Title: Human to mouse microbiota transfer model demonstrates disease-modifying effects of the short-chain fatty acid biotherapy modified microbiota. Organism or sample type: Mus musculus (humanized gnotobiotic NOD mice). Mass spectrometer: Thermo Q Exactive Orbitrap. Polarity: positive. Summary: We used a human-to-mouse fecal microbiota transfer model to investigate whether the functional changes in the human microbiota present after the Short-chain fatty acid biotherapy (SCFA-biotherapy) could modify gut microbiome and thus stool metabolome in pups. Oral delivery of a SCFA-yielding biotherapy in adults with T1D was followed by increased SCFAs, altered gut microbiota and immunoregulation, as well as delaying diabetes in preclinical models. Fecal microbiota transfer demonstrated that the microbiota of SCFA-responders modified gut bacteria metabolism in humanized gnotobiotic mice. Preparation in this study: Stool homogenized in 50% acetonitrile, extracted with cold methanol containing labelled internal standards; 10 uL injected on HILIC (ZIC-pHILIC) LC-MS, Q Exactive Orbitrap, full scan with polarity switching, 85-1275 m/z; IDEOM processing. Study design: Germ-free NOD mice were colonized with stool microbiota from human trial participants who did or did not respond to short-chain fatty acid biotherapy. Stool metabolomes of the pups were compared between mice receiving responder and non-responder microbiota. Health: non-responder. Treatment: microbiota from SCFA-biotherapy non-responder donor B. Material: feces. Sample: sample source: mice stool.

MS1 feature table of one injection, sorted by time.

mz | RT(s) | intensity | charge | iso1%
341.269 | 252 | 2.3e6 | - | -
325.274 | 252 | 1.6e6 | - | -
564.360 | 252 | 1.5e6 | - | -
455.298 | 253 | 5.4e6 | - | -
440.361 | 253 | 2.7e6 | - | -
244.191 | 253 | 1.8e6 | - | -
340.259 | 253 | 1.6e6 | - | -
441.373 | 254 | 5.3e6 | 1 | 29
421.346 | 254 | 1.2e6 | - | -
494.353 | 254 | 1.1e6 | - | -
342.174 | 254 | 1.0e6 | - | -
423.274 | 255 | 1.2e6 | - | -
555.313 | 255 | 2.5e6 | - | -
680.520 | 255 | 2.0e6 | - | -
357.281 | 255 | 1.9e6 | - | -
353.232 | 255 | 1.6e6 | - | -
226.181 | 255 | 1.5e6 | - | -
476.307 | 255 | 1.5e6 | - | -
441.202 | 255 | 1.4e6 | - | -
429.269 | 255 | 1.3e6 | - | -
492.372 | 255 | 1.1e6 | - | -
307.264 | 256 | 1.4e6 | - | -
606.318 | 256 | 1.2e6 | - | -
498.345 | 256 | 1.1e6 | - | -
368.280 | 256 | 1.1e6 | - | -
433.332 | 256 | 1.1e6 | - | -
553.296 | 257 | 3.4e6 | 1 | 38
432.280 | 257 | 1.5e6 | - | -
567.319 | 257 | 1.1e6 | - | -
313.177 | 258 | 2.1e6 | - | -
427.267 | 258 | 1.6e6 | - | -
590.320 | 258 | 1.2e6 | - | -
653.366 | 258 | 9.8e5 | - | -
315.193 | 259 | 1.2e6 | - | -
503.338 | 260 | 1.3e6 | - | -
475.303 | 260 | 1.1e6 | - | -
423.325 | 260 | 1.0e6 | - | -
376.224 | 261 | 2.1e6 | - | -
416.247 | 261 | 1.6e6 | - | -
402.204 | 261 | 9.8e5 | - | -
455.351 | 262 | 3.6e6 | - | -
524.318 | 262 | 1.2e6 | - | -
371.219 | 262 | 1.1e6 | - | -
330.240 | 263 | 2.1e6 | - | -
462.260 | 263 | 1.3e6 | - | -
304.174 | 263 | 9.9e5 | - | -
357.205 | 264 | 1.4e6 | - | -
413.174 | 265 | 1.7e6 | - | -
355.248 | 265 | 1.2e6 | - | -
155.107 | 265 | 1.0e6 | - | -
209.154 | 265 | 9.8e5 | - | -
303.171 | 266 | 4.1e6 | - | -
471.347 | 267 | 2.7e6 | - | -
359.279 | 267 | 1.7e6 | - | -
324.217 | 267 | 1.6e6 | - | -
339.193 | 267 | 1.4e6 | - | -
603.303 | 268 | 2.1e6 | - | -
471.282 | 268 | 1.7e6 | - | -
595.341 | 270 | 1.6e6 | - | -
338.208 | 270 | 1.4e6 | - | -
371.242 | 271 | 9.8e5 | - | -
428.266 | 272 | 4.8e6 | - | -
473.363 | 272 | 2.0e6 | - | -
394.227 | 272 | 1.3e6 | - | -
377.232 | 272 | 1.3e6 | - | -
191.085 | 272 | 1.3e6 | - | -
373.259 | 272 | 1.2e6 | - | -
346.259 | 273 | 1.8e6 | - | -
437.302 | 273 | 1.8e6 | - | -
410.255 | 273 | 1.1e6 | - | -
342.240 | 273 | 9.8e5 | - | -
361.295 | 274 | 1.9e6 | - | -
375.274 | 274 | 1.8e6 | - | -
518.349 | 274 | 1.5e6 | - | -
253.071 | 274 | 1.1e6 | - | -
466.323 | 274 | 1.1e6 | - | -
586.343 | 274 | 2.0e6 | - | -
442.245 | 274 | 1.1e6 | - | -
444.296 | 275 | 3.1e6 | - | -
379.306 | 275 | 1.8e6 | - | -
448.281 | 276 | 3.6e6 | - | -
430.317 | 276 | 2.9e6 | 1 | 35
401.208 | 276 | 1.4e6 | - | -
420.166 | 276 | 1.3e6 | - | -
351.217 | 276 | 1.2e6 | - | -
434.182 | 276 | 1.1e6 | - | -
416.171 | 277 | 5.2e6 | 1 | 34
374.245 | 277 | 3.0e6 | 1 | 27
424.307 | 277 | 1.2e6 | - | -
244.202 | 277 | 1.2e6 | - | -
381.118 | 277 | 1.0e6 | - | -
450.177 | 278 | 3.2e6 | 1 | 22
621.313 | 278 | 2.3e6 | 1 | 52
377.290 | 278 | 2.2e6 | - | -
272.113 | 278 | 1.9e6 | - | -
444.260 | 278 | 1.9e6 | - | -
524.261 | 278 | 1.6e6 | - | -
338.124 | 278 | 1.5e6 | - | -
394.150 | 278 | 1.3e6 | - | -
477.272 | 278 | 1.3e6 | - | -
402.286 | 278 | 1.2e6 | - | -
314.233 | 278 | 1.1e6 | - | -
239.150 | 278 | 1.0e6 | - | -
428.300 | 279 | 3.2e6 | 1 | 30
404.265 | 279 | 1.4e6 | - | -
395.301 | 279 | 1.3e6 | - | -
430.280 | 279 | 1.3e6 | - | -
450.297 | 280 | 3.3e6 | - | -
543.276 | 280 | 2.3e6 | - | -
584.367 | 280 | 1.4e6 | - | -
429.245 | 280 | 1.1e6 | - | -
449.284 | 280 | 9.9e5 | - | -
545.292 | 281 | 3.8e6 | - | -
466.292 | 281 | 3.8e6 | 1 | 32
436.270 | 281 | 3.5e6 | 1 | 25
434.257 | 281 | 3.5e6 | - | -
510.328 | 281 | 3.2e6 | 1 | 41
547.309 | 281 | 2.6e6 | - | -
411.238 | 281 | 2.4e6 | - | -
446.276 | 281 | 2.4e6 | - | -
327.217 | 281 | 2.3e6 | - | -
496.304 | 281 | 2.0e6 | 1 | 28
378.249 | 281 | 2.0e6 | - | -
404.211 | 281 | 1.8e6 | - | -
325.201 | 281 | 1.6e6 | - | -
329.232 | 281 | 1.6e6 | - | -
607.315 | 281 | 1.6e6 | - | -
349.259 | 281 | 1.5e6 | - | -
398.230 | 281 | 1.4e6 | - | -
402.196 | 281 | 1.3e6 | - | -
395.243 | 281 | 1.2e6 | - | -
494.316 | 281 | 1.2e6 | - | -
331.248 | 281 | 1.2e6 | - | -
604.306 | 281 | 1.1e6 | - | -
571.306 | 281 | 1.1e6 | - | -
337.214 | 281 | 1.1e6 | - | -
609.325 | 281 | 1.1e6 | - | -
292.213 | 281 | 1.1e6 | - | -
369.227 | 281 | 1.1e6 | - | -
569.290 | 281 | 1.0e6 | - | -
484.303 | 282 | 3.5e6 | - | -
412.241 | 282 | 2.8e6 | - | -
423.275 | 282 | 2.3e6 | - | -
393.227 | 282 | 2.1e6 | - | -
587.334 | 282 | 1.9e6 | - | -
541.268 | 282 | 1.9e6 | - | -
556.299 | 282 | 1.8e6 | 1 | 38
364.189 | 282 | 1.6e6 | - | -
344.183 | 282 | 1.5e6 | - | -
386.254 | 282 | 1.3e6 | - | -
410.224 | 282 | 1.3e6 | - | -
458.277 | 282 | 1.3e6 | - | -
333.157 | 282 | 1.2e6 | - | -
450.252 | 282 | 1.1e6 | - | -
470.231 | 282 | 1.0e6 | - | -
549.293 | 283 | 4.1e6 | 1 | 36
425.240 | 283 | 3.7e6 | - | -
473.233 | 283 | 9.8e5 | - | -
347.243 | 284 | 2.2e6 | - | -
341.171 | 287 | 3.8e6 | - | -
409.222 | 287 | 1.1e6 | - | -
439.358 | 288 | 5.2e6 | - | -
487.343 | 288 | 1.0e6 | - | -
455.352 | 289 | 2.5e6 | 1 | 31
316.224 | 289 | 2.3e6 | - | -
377.267 | 289 | 1.2e6 | - | -
138.092 | 289 | 1.0e6 | - | -
503.338 | 289 | 1.0e6 | - | -
442.377 | 289 | 1.0e6 | - | -
373.199 | 290 | 1.7e6 | - | -
222.113 | 290 | 1.6e6 | - | -
407.241 | 290 | 1.3e6 | - | -
388.187 | 290 | 1.3e6 | - | -
321.145 | 291 | 3.2e6 | - | -
265.155 | 291 | 2.9e6 | - | -
319.166 | 291 | 2.3e6 | - | -
232.097 | 291 | 1.7e6 | - | -
366.203 | 291 | 1.7e6 | - | -
367.210 | 291 | 1.6e6 | - | -
350.173 | 291 | 1.5e6 | - | -
439.256 | 291 | 1.5e6 | - | -
285.182 | 291 | 1.5e6 | - | -
305.150 | 291 | 1.4e6 | - | -
379.187 | 291 | 1.3e6 | - | -
373.275 | 291 | 1.2e6 | - | -
361.295 | 291 | 1.1e6 | - | -
194.118 | 291 | 1.1e6 | - | -
387.155 | 291 | 1.1e6 | - | -
534.343 | 291 | 1.0e6 | - | -
332.219 | 292 | 3.3e6 | - | -
549.294 | 292 | 3.2e6 | - | -
333.157 | 292 | 3.0e6 | - | -
541.266 | 292 | 2.6e6 | - | -
334.178 | 292 | 2.4e6 | - | -
434.258 | 292 | 2.4e6 | - | -
375.216 | 292 | 2.0e6 | - | -
292.213 | 292 | 1.9e6 | - | -
317.172 | 292 | 1.8e6 | - | -
325.176 | 292 | 1.7e6 | - | -
328.223 | 292 | 1.7e6 | - | -
227.128 | 292 | 1.7e6 | - | -
343.211 | 292 | 1.5e6 | - | -
404.183 | 292 | 1.4e6 | - | -
324.192 | 292 | 1.4e6 | - | -
376.187 | 292 | 1.4e6 | - | -
303.136 | 292 | 1.2e6 | - | -
349.259 | 292 | 1.2e6 | - | -
329.171 | 292 | 1.1e6 | - | -
310.178 | 292 | 1.1e6 | - | -
367.187 | 292 | 1.1e6 | - | -
458.275 | 292 | 1.0e6 | - | -
506.249 | 292 | 9.9e5 | - | -
263.142 | 293 | 5.2e6 | 1 | 20
425.239 | 293 | 5.0e6 | 1 | 29
309.207 | 293 | 4.4e6 | 1 | 25
484.303 | 293 | 3.8e6 | 1 | 24
302.209 | 293 | 3.6e6 | - | -
291.196 | 293 | 3.5e6 | - | -
378.249 | 293 | 2.6e6 | - | -
338.173 | 293 | 2.5e6 | - | -
362.173 | 293 | 2.3e6 | - | -
336.193 | 293 | 2.3e6 | - | -
347.243 | 293 | 2.2e6 | - | -
345.228 | 293 | 2.2e6 | - | -
271.166 | 293 | 2.2e6 | - | -
397.198 | 293 | 2.2e6 | - | -
364.270 | 293 | 2.0e6 | - | -
351.191 | 293 | 1.9e6 | - | -
585.317 | 293 | 1.9e6 | - | -
360.237 | 293 | 1.8e6 | - | -
534.294 | 293 | 1.8e6 | - | -
402.249 | 293 | 1.7e6 | - | -
362.218 | 293 | 1.6e6 | - | -
328.188 | 293 | 1.6e6 | - | -
496.305 | 293 | 1.5e6 | - | -
213.124 | 293 | 1.5e6 | - | -
251.165 | 293 | 1.4e6 | - | -
307.167 | 293 | 1.3e6 | - | -
274.108 | 293 | 1.3e6 | - | -
491.248 | 293 | 1.3e6 | - | -
301.214 | 293 | 1.2e6 | - | -
137.096 | 293 | 1.1e6 | - | -
255.160 | 293 | 1.1e6 | - | -
403.254 | 293 | 1.1e6 | - | -
385.221 | 293 | 1.1e6 | - | -
337.177 | 294 | 2.7e6 | - | -
556.300 | 294 | 2.6e6 | 1 | 29
488.237 | 294 | 2.0e6 | - | -
437.193 | 294 | 1.8e6 | - | -
244.202 | 294 | 1.7e6 | - | -
522.247 | 294 | 1.5e6 | - | -
363.238 | 294 | 1.3e6 | - | -
376.139 | 294 | 1.2e6 | - | -
393.167 | 294 | 1.2e6 | - | -
354.203 | 294 | 1.2e6 | - | -
307.191 | 294 | 1.2e6 | - | -
438.225 | 294 | 1.2e6 | - | -
442.198 | 294 | 1.1e6 | - | -
352.188 | 294 | 9.9e5 | - | -
239.165 | 294 | 9.8e5 | - | -
359.229 | 294 | 2.7e6 | - | -
257.150 | 294 | 2.6e6 | - | -
344.183 | 294 | 2.5e6 | - | -
605.340 | 294 | 2.1e6 | - | -
488.266 | 294 | 1.9e6 | - | -
365.171 | 294 | 1.9e6 | - | -
299.161 | 294 | 1.5e6 | - | -
409.198 | 294 | 1.5e6 | - | -
495.246 | 294 | 1.4e6 | - | -
322.177 | 294 | 1.4e6 | - | -
417.203 | 294 | 1.4e6 | - | -
479.250 | 294 | 1.4e6 | - | -
672.381 | 294 | 1.0e6 | - | -
452.240 | 295 | 4.5e6 | 1 | 38
444.214 | 295 | 3.9e6 | - | -
467.251 | 295 | 3.6e6 | 1 | 28
369.166 | 295 | 3.3e6 | 1 | 23
326.173 | 295 | 2.8e6 | - | -
518.261 | 295 | 2.0e6 | - | -
347.161 | 295 | 1.7e6 | - | -
332.182 | 295 | 1.7e6 | - | -
442.166 | 295 | 1.7e6 | - | -
407.183 | 295 | 1.5e6 | - | -
289.178 | 295 | 1.3e6 | - | -
423.224 | 295 | 1.2e6 | - | -
509.262 | 295 | 1.1e6 | - | -
309.144 | 295 | 1.0e6 | - | -
448.227 | 296 | 2.6e6 | - | -
318.203 | 296 | 2.6e6 | - | -
389.171 | 296 | 2.4e6 | - | -
340.188 | 296 | 1.9e6 | - | -
359.182 | 296 | 1.7e6 | - | -
406.197 | 296 | 1.7e6 | - | -
317.209 | 296 | 1.4e6 | - | -
303.192 | 296 | 1.4e6 | - | -
343.187 | 296 | 1.3e6 | - | -
479.214 | 296 | 1.2e6 | - | -
293.150 | 296 | 1.2e6 | - | -
433.197 | 296 | 1.1e6 | - | -
245.139 | 296 | 1.0e6 | - | -
395.182 | 297 | 3.9e6 | 1 | 26
269.150 | 297 | 2.5e6 | - | -
320.162 | 297 | 1.9e6 | - | -
380.264 | 297 | 1.6e6 | - | -
506.280 | 298 | 4.7e6 | 1 | 40
358.198 | 298 | 4.0e6 | 1 | 23
335.161 | 298 | 2.4e6 | - | -
296.162 | 298 | 1.6e6 | - | -
309.181 | 298 | 1.5e6 | - | -
209.118 | 298 | 1.5e6 | - | -
319.142 | 298 | 1.5e6 | - | -
378.174 | 298 | 1.4e6 | - | -
329.115 | 298 | 1.3e6 | - | -
291.146 | 298 | 9.9e5 | - | -
355.187 | 299 | 4.3e6 | 1 | 24
416.170 | 299 | 3.4e6 | 1 | 40
323.160 | 299 | 2.8e6 | - | -
658.199 | 299 | 2.0e6 | - | -
395.301 | 299 | 1.7e6 | - | -
287.198 | 299 | 1.6e6 | - | -
423.178 | 299 | 1.4e6 | - | -
242.114 | 299 | 1.3e6 | - | -
275.161 | 299 | 1.2e6 | - | -
420.165 | 299 | 1.2e6 | - | -
421.211 | 299 | 1.1e6 | - | -
335.125 | 299 | 1.0e6 | - | -
408.312 | 300 | 1.9e6 | - | -
350.123 | 300 | 1.9e6 | - | -
432.166 | 300 | 1.7e6 | - | -
273.124 | 300 | 1.4e6 | - | -
283.129 | 300 | 1.4e6 | - | -
338.160 | 300 | 1.3e6 | - | -
397.207 | 300 | 1.3e6 | - | -
394.198 | 300 | 1.1e6 | - | -
329.151 | 300 | 1.0e6 | - | -
281.150 | 301 | 4.0e6 | - | -
450.176 | 301 | 3.6e6 | - | -
249.127 | 301 | 2.9e6 | - | -
325.139 | 301 | 1.9e6 | - | -
266.139 | 301 | 1.1e6 | - | -
312.158 | 301 | 1.0e6 | - | -
239.139 | 302 | 4.5e6 | - | -
295.166 | 302 | 4.1e6 | - | -
269.175 | 302 | 2.3e6 | - | -
401.208 | 302 | 2.1e6 | - | -
363.155 | 302 | 1.7e6 | - | -
320.113 | 302 | 1.5e6 | - | -
288.193 | 302 | 1.5e6 | - | -
379.152 | 302 | 1.4e6 | - | -
408.212 | 302 | 1.4e6 | - | -
239.150 | 302 | 1.1e6 | - | -
434.183 | 302 | 1.0e6 | - | -
391.153 | 302 | 1.0e6 | - | -
210.113 | 303 | 3.0e6 | - | -
240.069 | 303 | 2.0e6 | - | -
401.143 | 303 | 1.7e6 | - | -
309.158 | 303 | 1.6e6 | - | -
333.144 | 303 | 1.1e6 | - | -
380.173 | 303 | 1.1e6 | - | -
347.182 | 303 | 1.1e6 | - | -
319.127 | 303 | 1.0e6 | - | -
243.134 | 304 | 2.1e6 | - | -
310.275 | 304 | 1.5e6 | - | -
337.140 | 304 | 1.5e6 | - | -
348.145 | 304 | 1.1e6 | - | -
345.213 | 304 | 1.1e6 | - | -
361.140 | 304 | 1.1e6 | - | -
411.362 | 304 | 1.1e6 | - | -
375.156 | 304 | 1.0e6 | - | -
357.301 | 305 | 2.6e6 | - | -
353.171 | 305 | 2.2e6 | - | -
377.267 | 305 | 1.7e6 | - | -
425.342 | 305 | 1.2e6 | - | -
229.182 | 306 | 1.3e6 | - | -
409.164 | 307 | 2.6e6 | - | -
232.155 | 307 | 1.6e6 | - | -
451.179 | 307 | 9.7e5 | - | -
238.071 | 309 | 3.7e6 | - | -
427.358 | 309 | 1.5e6 | - | -
304.249 | 309 | 1.4e6 | - | -
272.161 | 309 | 1.3e6 | - | -
297.181 | 310 | 3.6e6 | - | -
195.123 | 310 | 2.3e6 | - | -
339.155 | 310 | 2.0e6 | - | -
261.145 | 310 | 1.6e6 | - | -
287.161 | 310 | 1.1e6 | - | -
245.227 | 312 | 9.8e5 | - | -
504.370 | 313 | 1.2e6 | - | -
277.119 | 314 | 1.2e6 | - | -
311.160 | 315 | 3.5e6 | - | -
324.158 | 315 | 1.9e6 | - | -
426.262 | 315 | 1.2e6 | - | -
304.188 | 315 | 1.0e6 | - | -
171.113 | 315 | 3.0e6 | - | -
282.280 | 315 | 1.4e6 | - | -
271.154 | 315 | 1.0e6 | - | -
377.171 | 316 | 2.6e6 | - | -
421.347 | 316 | 1.3e6 | - | -
413.378 | 316 | 1.2e6 | - | -
247.154 | 316 | 1.1e6 | - | -
